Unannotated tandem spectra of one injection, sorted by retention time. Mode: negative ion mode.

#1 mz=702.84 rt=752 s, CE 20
253.23 (5), 254.26 (4), 255.20 (35), 255.54 (4), 256.26 (5), 281.23 (58), 282.27 (32), 283.27 (17), 319.06 (7), 360.99 (5), 370.95 (5), 395.03 (5), 401.27 (5), 403.23 (11), 403.99 (12), 419.25 (9), 420.30 (4), 420.99 (13), 426.99 (8), 430.94 (7), 432.86 (5), 436.27 (21), 437.20 (37), 438.24 (44), 438.48 (4), 439.00 (11), 446.27 (11), 447.18 (3), 464.25 (100), 466.33 (5), 466.92 (8), 482.82 (5), 486.89 (8), 498.96 (3), 642.89 (6), 702.90 (11)

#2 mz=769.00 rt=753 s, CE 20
284.33 (11), 303.21 (4), 305.25 (100), 306.24 (36), 307.28 (11), 308.29 (3), 309.35 (6), 332.96 (6), 333.30 (13), 334.23 (5), 365.20 (6), 370.99 (12), 392.88 (3), 405.00 (5), 412.95 (4), 413.99 (5), 414.96 (4), 440.95 (7), 442.93 (4), 451.04 (3), 464.88 (5), 474.88 (3), 478.97 (6), 481.05 (6), 485.01 (5), 504.92 (8), 524.85 (5), 542.93 (5), 564.98 (6), 620.95 (14), 628.83 (8), 648.93 (4), 660.85 (4), 668.86 (7), 728.83 (6), 768.88 (8)

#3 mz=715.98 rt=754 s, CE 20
253.20 (11), 255.24 (67), 281.25 (100), 281.60 (7), 283.25 (10), 387.26 (15), 395.99 (3), 452.15 (29), 460.23 (5), 478.20 (11), 480.26 (2), 615.92 (4), 635.90 (3), 675.83 (4), 715.87 (7)

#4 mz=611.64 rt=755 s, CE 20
283.22 (18), 308.92 (8), 309.98 (3), 343.05 (30), 373.96 (8), 408.04 (8), 469.96 (4), 511.99 (15), 565.49 (100), 571.91 (5), 611.50 (5), 611.91 (32)

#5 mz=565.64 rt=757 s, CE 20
253.27 (3), 281.23 (7), 283.25 (27), 299.29 (59), 299.68 (3), 306.02 (3), 309.30 (4), 316.20 (2), 327.30 (3), 352.01 (2), 353.01 (2), 354.02 (3), 357.98 (3), 359.07 (3), 381.98 (4), 382.94 (3), 399.94 (3), 401.99 (4), 403.94 (3), 417.96 (5), 418.93 (3), 421.95 (5), 425.99 (3), 441.97 (3), 445.94 (3), 459.98 (3), 461.98 (3), 465.93 (7), 485.96 (5), 505.92 (6), 519.44 (18), 525.94 (8), 535.46 (8), 545.94 (6), 565.46 (100), 565.92 (27)

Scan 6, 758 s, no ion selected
435.00 (4), 492.00 (4), 639.54 (7), 702.93 (11), 718.86 (39), 729.00 (9), 737.71 (2), 744.94 (100), 767.25 (25), 774.31 (6), 793.85 (24), 805.18 (5), 819.84 (8)

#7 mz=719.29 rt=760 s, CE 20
255.25 (100), 256.24 (67), 322.95 (7), 339.08 (20), 354.91 (10), 368.90 (13), 378.97 (8), 386.93 (8), 408.99 (16), 410.88 (23), 430.93 (10), 444.99 (11), 450.89 (5), 460.85 (34), 480.26 (5), 481.25 (30), 493.01 (5), 496.98 (20), 530.88 (30), 534.86 (5), 554.85 (16), 572.94 (13), 578.85 (34), 598.80 (13), 638.92 (30), 698.91 (16), 719.36 (15)

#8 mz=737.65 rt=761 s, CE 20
255.35 (18), 256.21 (15), 340.10 (13), 344.00 (18), 377.97 (16), 386.00 (28), 419.97 (20), 423.95 (18), 425.91 (17), 439.28 (36), 441.89 (17), 448.24 (14), 449.91 (14), 451.90 (14), 452.98 (15), 466.15 (46), 467.35 (31), 475.02 (14), 482.13 (31), 489.92 (14), 529.87 (14), 539.85 (14), 568.90 (14), 573.94 (27), 589.98 (35), 613.94 (16), 633.94 (19), 637.86 (62), 657.93 (14), 677.34 (57), 691.48 (62), 697.91 (56), 717.88 (44), 737.42 (63), 737.58 (27), 737.94 (100)

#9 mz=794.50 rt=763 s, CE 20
255.27 (20), 281.24 (16), 283.20 (4), 287.26 (3), 303.25 (4), 309.41 (7), 313.25 (4), 331.25 (100), 331.61 (8), 332.26 (2), 333.20 (10), 333.53 (3), 359.35 (2), 462.20 (14), 465.34 (3), 466.17 (8), 480.27 (7), 488.20 (5), 506.22 (9), 614.94 (2), 744.43 (33), 794.41 (9), 794.78 (4)

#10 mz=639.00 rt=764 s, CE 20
296.26 (15), 297.34 (16), 321.07 (18), 328.88 (16), 333.04 (23), 343.04 (19), 366.95 (16), 370.95 (21), 390.94 (34), 394.96 (25), 399.03 (16), 406.98 (27), 410.85 (16), 413.19 (24), 414.97 (90), 431.02 (54), 432.92 (21), 434.92 (46), 452.95 (16), 454.89 (20), 466.95 (17), 469.87 (17), 474.98 (25), 490.96 (16), 492.98 (16), 494.96 (19), 498.88 (27), 513.08 (18), 514.94 (19), 518.96 (34), 558.87 (40), 578.88 (29), 592.52 (23), 598.89 (43), 618.86 (40), 638.87 (100)

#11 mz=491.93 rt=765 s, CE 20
298.02 (6), 301.97 (8), 306.04 (4), 308.10 (21), 310.04 (5), 315.05 (4), 318.02 (4), 324.00 (8), 326.02 (13), 328.01 (15), 344.05 (7), 345.95 (8), 347.99 (24), 349.97 (4), 352.05 (12), 352.94 (5), 362.20 (4), 364.01 (9), 365.98 (5), 368.12 (4), 370.00 (5), 371.95 (13), 372.80 (6), 383.92 (4), 386.00 (9), 391.94 (17), 403.94 (6), 411.98 (25), 422.15 (4), 423.93 (4), 431.93 (38), 451.91 (29), 452.48 (4), 453.91 (4), 471.93 (39), 491.94 (100)

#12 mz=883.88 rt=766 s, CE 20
319.10 (10), 322.92 (12), 410.15 (14), 417.00 (18), 427.91 (21), 447.34 (12), 465.25 (31), 466.20 (13), 467.17 (25), 498.99 (13), 507.21 (43), 508.16 (29), 509.20 (100), 509.97 (24), 515.92 (10), 530.89 (19), 539.92 (10), 541.76 (10), 543.95 (10), 591.85 (16), 597.94 (10), 616.00 (13), 633.91 (13), 637.86 (10), 639.88 (28), 671.91 (14), 679.83 (15), 689.90 (10), 717.92 (17), 739.77 (16), 779.92 (11), 783.87 (13), 803.96 (34), 837.49 (29), 863.88 (34), 883.69 (73)

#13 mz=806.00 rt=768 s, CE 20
255.21 (64), 256.21 (50), 281.23 (56), 282.20 (23), 283.25 (6), 359.28 (41), 361.30 (100), 480.21 (14), 481.19 (23), 481.44 (8), 482.04 (14), 488.62 (5), 488.95 (4), 506.24 (6), 507.29 (63), 508.24 (14), 535.90 (4), 585.99 (3), 660.01 (3), 676.45 (4), 745.42 (62), 745.70 (8), 746.38 (91), 746.89 (6)

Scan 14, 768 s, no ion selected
406.79 (10), 674.00 (3), 702.92 (6), 716.76 (16), 729.33 (18), 745.02 (100), 767.23 (23), 791.08 (6), 795.20 (6), 807.36 (5), 829.18 (3)

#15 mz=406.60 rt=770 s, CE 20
159.02 (10), 213.02 (10), 242.98 (17), 250.97 (4), 254.91 (3), 282.98 (6), 293.16 (2), 303.01 (2), 306.94 (3), 316.95 (23), 319.05 (22), 323.02 (10), 324.96 (7), 327.00 (81), 339.01 (10), 339.18 (9), 346.95 (66), 358.95 (9), 366.92 (42), 367.24 (9), 386.87 (43), 388.23 (4), 388.95 (7), 406.94 (100)

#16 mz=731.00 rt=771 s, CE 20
281.24 (30), 368.94 (27), 375.04 (28), 387.01 (33), 409.90 (27), 417.02 (33), 430.91 (30), 440.94 (40), 442.98 (42), 460.98 (29), 462.97 (35), 465.30 (27), 466.28 (55), 466.90 (39), 467.28 (28), 474.96 (36), 482.97 (30), 487.04 (36), 488.94 (28), 506.94 (39), 523.04 (28), 526.97 (49), 531.03 (41), 544.90 (33), 546.93 (60), 570.93 (34), 586.92 (31), 610.90 (69), 630.92 (37), 646.96 (31), 650.87 (45), 670.94 (34), 690.88 (49), 691.66 (27), 710.86 (62), 730.88 (100)

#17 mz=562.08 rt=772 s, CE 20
301.96 (8), 310.03 (15), 318.01 (13), 329.99 (14), 334.01 (8), 337.97 (13), 341.94 (9), 350.00 (10), 354.02 (13), 356.09 (7), 358.00 (18), 361.99 (8), 373.93 (13), 377.92 (18), 381.99 (12), 394.00 (13), 397.99 (20), 401.95 (9), 411.91 (10), 413.93 (9), 415.88 (22), 417.98 (24), 422.03 (17), 425.91 (10), 435.92 (8), 437.97 (13), 441.96 (23), 455.93 (9), 457.91 (10), 461.95 (17), 481.93 (37), 493.94 (9), 501.92 (29), 521.91 (23), 541.94 (49), 561.94 (100)

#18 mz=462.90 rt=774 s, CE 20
234.95 (4), 254.96 (5), 256.95 (4), 274.96 (4), 278.99 (4), 298.96 (15), 303.12 (6), 306.92 (5), 308.01 (4), 314.92 (9), 317.02 (5), 318.98 (25), 320.98 (5), 322.98 (9), 329.11 (4), 335.01 (8), 336.95 (10), 338.94 (17), 342.95 (10), 355.07 (6), 356.97 (15), 358.93 (10), 361.10 (5), 363.03 (15), 364.90 (5), 376.98 (7), 378.96 (4), 382.94 (26), 396.97 (7), 399.02 (6), 402.97 (39), 416.92 (8), 420.97 (4), 422.91 (39), 442.93 (30), 462.93 (100)

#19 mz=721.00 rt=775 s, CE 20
255.20 (33), 351.03 (22), 366.10 (20), 369.01 (23), 386.99 (18), 389.03 (19), 408.99 (29), 410.97 (27), 416.95 (23), 418.99 (25), 426.89 (18), 433.00 (25), 436.94 (25), 450.95 (19), 456.90 (25), 470.99 (28), 476.96 (47), 485.00 (23), 494.94 (26), 496.92 (34), 512.99 (22), 516.92 (66), 520.91 (20), 536.89 (54), 556.96 (47), 560.86 (33), 576.96 (30), 580.97 (28), 596.94 (24), 600.92 (31), 620.90 (48), 660.91 (47), 680.89 (42), 700.89 (70), 720.92 (100), 721.38 (21)

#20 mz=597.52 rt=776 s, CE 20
322.05 (25), 323.00 (33), 332.96 (33), 344.00 (19), 347.00 (36), 347.97 (53), 364.97 (28), 372.95 (34), 385.95 (26), 389.95 (22), 392.08 (32), 392.98 (92), 393.99 (32), 405.90 (25), 411.94 (31), 412.96 (29), 414.02 (32), 414.99 (54), 416.98 (23), 431.99 (20), 433.94 (35), 450.91 (22), 452.93 (77), 453.95 (30), 456.90 (22), 470.02 (29), 477.95 (32), 493.90 (19), 497.95 (28), 517.95 (46), 537.87 (62), 551.43 (100), 576.93 (23), 577.83 (20), 597.16 (24), 597.45 (57)

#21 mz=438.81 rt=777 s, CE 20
127.01 (3), 187.03 (5), 206.97 (3), 215.05 (4), 228.97 (6), 241.04 (3), 271.10 (5), 287.02 (4), 290.94 (4), 295.00 (10), 298.90 (4), 304.91 (6), 307.01 (6), 311.05 (6), 313.01 (5), 314.99 (24), 318.96 (17), 320.94 (4), 330.96 (13), 332.03 (4), 334.99 (12), 339.03 (15), 350.93 (4), 352.93 (7), 354.94 (8), 359.00 (32), 359.39 (4), 370.94 (6), 374.97 (10), 378.94 (41), 379.48 (6), 391.00 (4), 395.01 (4), 398.95 (29), 418.92 (45), 438.94 (100)

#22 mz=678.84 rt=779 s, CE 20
328.99 (20), 366.95 (17), 371.07 (14), 380.92 (14), 394.96 (13), 396.96 (15), 402.97 (18), 406.95 (18), 414.95 (47), 418.92 (14), 425.00 (14), 426.94 (17), 434.94 (24), 450.97 (17), 454.92 (34), 456.88 (24), 470.95 (17), 474.90 (47), 476.95 (15), 490.91 (14), 492.94 (17), 494.89 (45), 496.95 (17), 514.87 (26), 515.10 (13), 534.94 (19), 538.90 (27), 559.00 (15), 574.90 (18), 578.93 (28), 598.90 (25), 618.90 (27), 633.61 (15), 638.96 (49), 658.93 (37), 678.93 (100)

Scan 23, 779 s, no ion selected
408.12 (7), 447.40 (7), 479.00 (3), 702.67 (13), 717.72 (18), 729.82 (9), 745.03 (100), 767.12 (11), 791.25 (4), 794.72 (20), 806.91 (9)

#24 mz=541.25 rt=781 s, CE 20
301.06 (9), 309.11 (22), 313.05 (11), 325.04 (19), 328.93 (24), 331.03 (12), 336.98 (31), 339.00 (13), 347.08 (12), 349.06 (17), 350.97 (16), 352.97 (32), 354.98 (11), 356.99 (57), 372.98 (22), 374.93 (14), 376.95 (41), 378.00 (11), 378.94 (22), 392.94 (15), 394.91 (12), 396.96 (56), 400.92 (11), 414.94 (11), 416.93 (25), 420.91 (33), 432.93 (14), 434.98 (15), 436.94 (25), 440.95 (31), 442.91 (12), 460.90 (24), 480.92 (26), 501.00 (40), 520.93 (42), 540.92 (100)

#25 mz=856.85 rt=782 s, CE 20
301.04 (16), 303.27 (53), 304.29 (36), 305.29 (13), 307.27 (100), 309.26 (24), 333.02 (10), 335.21 (37), 368.90 (19), 427.08 (15), 465.04 (34), 466.98 (16), 472.90 (18), 484.88 (10), 504.92 (10), 508.32 (17), 532.97 (22), 546.96 (13), 558.90 (12), 566.86 (11), 572.94 (19), 585.02 (19), 632.88 (16), 648.85 (19), 650.81 (11), 652.92 (19), 692.85 (11), 712.84 (22), 716.89 (14), 730.91 (11), 736.83 (16), 752.90 (24), 758.77 (16), 796.50 (51), 816.89 (15), 856.79 (39)

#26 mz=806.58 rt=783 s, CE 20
103.09 (7), 255.25 (21), 256.20 (19), 257.30 (9), 281.24 (22), 282.25 (22), 283.21 (11), 310.90 (3), 320.98 (3), 359.29 (17), 359.88 (2), 361.35 (13), 361.68 (3), 364.98 (2), 437.42 (3), 464.34 (2), 480.20 (3), 481.21 (23), 506.26 (15), 507.22 (15), 508.25 (20), 745.40 (15), 746.42 (100), 746.99 (4), 760.66 (9)

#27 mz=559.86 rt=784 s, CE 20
325.96 (12), 347.98 (15), 356.04 (100), 370.95 (10), 378.06 (35), 389.92 (45), 394.08 (10), 451.93 (12), 459.91 (77), 479.92 (67), 499.92 (20), 519.94 (10), 540.01 (45), 559.87 (52)

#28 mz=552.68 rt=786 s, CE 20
298.95 (13), 301.25 (9), 302.99 (11), 305.07 (15), 313.01 (11), 315.03 (9), 319.23 (8), 321.09 (17), 324.98 (11), 338.98 (9), 340.95 (9), 345.03 (10), 348.99 (23), 360.99 (17), 362.90 (9), 368.97 (33), 376.97 (17), 378.95 (10), 384.95 (10), 386.90 (11), 388.94 (29), 393.10 (11), 404.96 (8), 408.94 (30), 412.96 (11), 426.94 (24), 428.89 (16), 432.90 (29), 446.95 (10), 448.99 (12), 452.89 (16), 472.91 (33), 492.89 (29), 512.91 (31), 532.93 (57), 552.91 (100)

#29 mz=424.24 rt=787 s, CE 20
203.03 (4), 215.99 (5), 224.14 (4), 255.05 (6), 256.05 (7), 266.03 (2), 275.92 (4), 279.98 (3), 290.98 (3), 295.91 (2), 296.17 (5), 299.98 (9), 300.24 (4), 300.93 (4), 301.60 (6), 304.11 (3), 316.09 (6), 318.00 (17), 320.00 (13), 320.25 (2), 323.98 (3), 324.15 (3), 336.00 (6), 339.99 (3), 343.93 (17), 360.05 (20), 363.94 (24), 364.15 (10), 364.36 (4), 372.03 (3), 380.98 (6), 383.95 (25), 403.95 (23), 423.95 (100), 424.33 (14), 424.55 (2)

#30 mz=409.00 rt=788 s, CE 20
113.18 (2), 146.90 (2), 171.09 (2), 199.12 (2), 205.04 (3), 215.04 (3), 236.99 (2), 245.06 (2), 264.98 (2), 276.99 (3), 280.95 (6), 282.97 (2), 298.97 (5), 301.01 (5), 303.01 (14), 305.00 (46), 305.39 (3), 307.04 (2), 308.96 (10), 312.95 (2), 320.94 (4), 322.97 (4), 324.96 (12), 326.90 (2), 329.00 (23), 340.94 (4), 343.08 (2), 344.97 (7), 348.97 (23), 360.97 (5), 365.05 (5), 368.95 (39), 380.94 (5), 388.93 (30), 390.97 (3), 408.94 (100)

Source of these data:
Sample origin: Mus musculus
Acquired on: ABI Sciex 5500 QTrap
Genotype: Gpx4 knockout
Time: embryonic day 18.5
Material: embryonic eye lens
Method: precursor scan 283, negative mode, C18
Run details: chromatography: Reversed phase; Thermo Accucore C18 (100 x 4.6mm, 2um)
Title: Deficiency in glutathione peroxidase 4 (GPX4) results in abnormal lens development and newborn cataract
